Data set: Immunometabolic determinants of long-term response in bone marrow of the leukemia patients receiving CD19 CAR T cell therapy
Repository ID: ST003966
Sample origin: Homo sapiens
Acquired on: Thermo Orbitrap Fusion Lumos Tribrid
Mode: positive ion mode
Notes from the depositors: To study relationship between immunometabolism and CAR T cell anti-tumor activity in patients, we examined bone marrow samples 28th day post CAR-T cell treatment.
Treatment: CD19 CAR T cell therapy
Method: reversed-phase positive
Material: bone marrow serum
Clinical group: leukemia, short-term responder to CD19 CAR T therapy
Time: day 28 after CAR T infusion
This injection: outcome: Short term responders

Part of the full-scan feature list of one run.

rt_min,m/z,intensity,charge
4.31,137.9869,2.5e6,-
4.32,138.9860,2.4e6,-
4.32,125.9862,1.7e6,-
4.32,113.9637,1.7e6,-
4.33,140.9820,1.8e6,-
4.33,145.0495,7.2e5,-
4.36,115.9700,7.8e5,-
4.40,140.9820,1.8e6,-
4.40,117.9660,7.3e5,-
4.41,141.9586,4.1e6,-
4.43,115.9700,8.1e5,-
4.44,140.9820,1.8e6,-
4.46,117.9660,6.6e5,1
4.47,247.1289,7.8e5,1
4.50,135.9453,1.1e6,-
4.50,120.0807,7.9e5,-
4.52,145.0495,7.9e5,-
4.53,130.0079,1.2e6,-
4.53,126.9505,1.1e6,-
4.54,135.9453,1.1e6,-
4.54,114.9710,1.0e6,-
4.54,118.9426,6.6e5,-
4.59,130.0079,1.1e6,-
4.60,135.9453,9.3e5,-
4.61,138.9860,2.3e6,1
4.61,149.0233,6.9e5,-
4.62,144.9611,1.7e6,-
4.62,115.9700,8.1e5,-
4.63,135.9453,1.0e6,-
4.66,140.9820,1.9e6,1
4.66,125.9862,1.5e6,-
4.67,117.9660,7.0e5,-
4.67,145.0495,7.0e5,-
4.68,130.0079,1.1e6,-
4.68,135.9453,1.0e6,-
4.69,118.9629,6.5e5,-
4.70,115.9700,8.7e5,-
4.71,125.9862,1.6e6,-
4.72,140.9820,2.0e6,-
4.76,138.9861,2.4e6,-
4.76,194.9435,1.0e6,-
4.76,204.9279,9.1e5,-
4.76,224.8991,7.3e5,-
4.76,128.0192,7.2e5,-
4.76,110.0087,6.0e5,-
4.77,145.0495,7.0e5,-
4.80,140.9820,2.2e6,-
4.81,138.9860,2.5e6,-
4.82,141.9586,3.9e6,-
4.82,115.9700,7.7e5,-
4.82,120.0235,5.8e5,-
4.85,125.9862,1.6e6,-
4.85,126.1364,1.1e6,-
4.88,130.0079,1.3e6,-
4.88,120.0235,6.4e5,-
4.91,140.9820,2.5e6,-
4.91,128.0192,6.6e5,1
4.94,130.0079,1.3e6,1
4.95,139.9871,6.1e5,-
4.99,141.9783,3.7e6,-
4.99,137.9869,3.3e6,-
4.99,125.9862,1.7e6,1
4.99,181.9928,8.0e5,-
4.99,140.9854,7.2e5,-
5.02,186.9563,1.7e6,-
5.03,138.9861,3.0e6,-
5.03,140.9820,2.6e6,-
5.03,113.9637,2.2e6,-
5.03,123.0804,8.6e5,1
5.08,130.0079,1.4e6,1
5.09,217.9596,1.5e6,-
5.09,194.1176,1.1e6,-
5.10,532.8575,4.7e6,-
5.10,533.0580,3.6e6,-
5.10,532.6570,3.5e6,1
5.10,533.2586,1.6e6,-
5.10,665.8201,1.1e6,2
5.10,665.5693,7.1e5,2
5.10,533.4589,6.8e5,-
5.13,295.0740,1.4e6,2
5.13,589.1403,8.3e5,1
5.14,125.9862,1.7e6,-
5.15,113.9637,2.3e6,-
5.15,151.0615,1.4e6,-
5.15,287.0765,1.3e6,-
5.15,130.9664,7.0e5,-
5.16,120.0236,7.1e5,-
5.18,460.2041,3.4e6,-
5.18,158.0029,2.9e6,-
5.18,575.0033,1.8e6,-
5.18,765.3326,1.3e6,3
5.18,383.1702,9.5e5,3
5.18,383.3377,8.8e5,-
5.19,574.2516,4.7e6,2
5.19,130.0079,1.4e6,-
5.19,460.4044,1.3e6,-
5.19,295.1291,6.0e5,-
5.21,716.5898,1.0e6,-
5.22,477.7284,4.2e6,3
5.22,573.0726,4.2e6,1
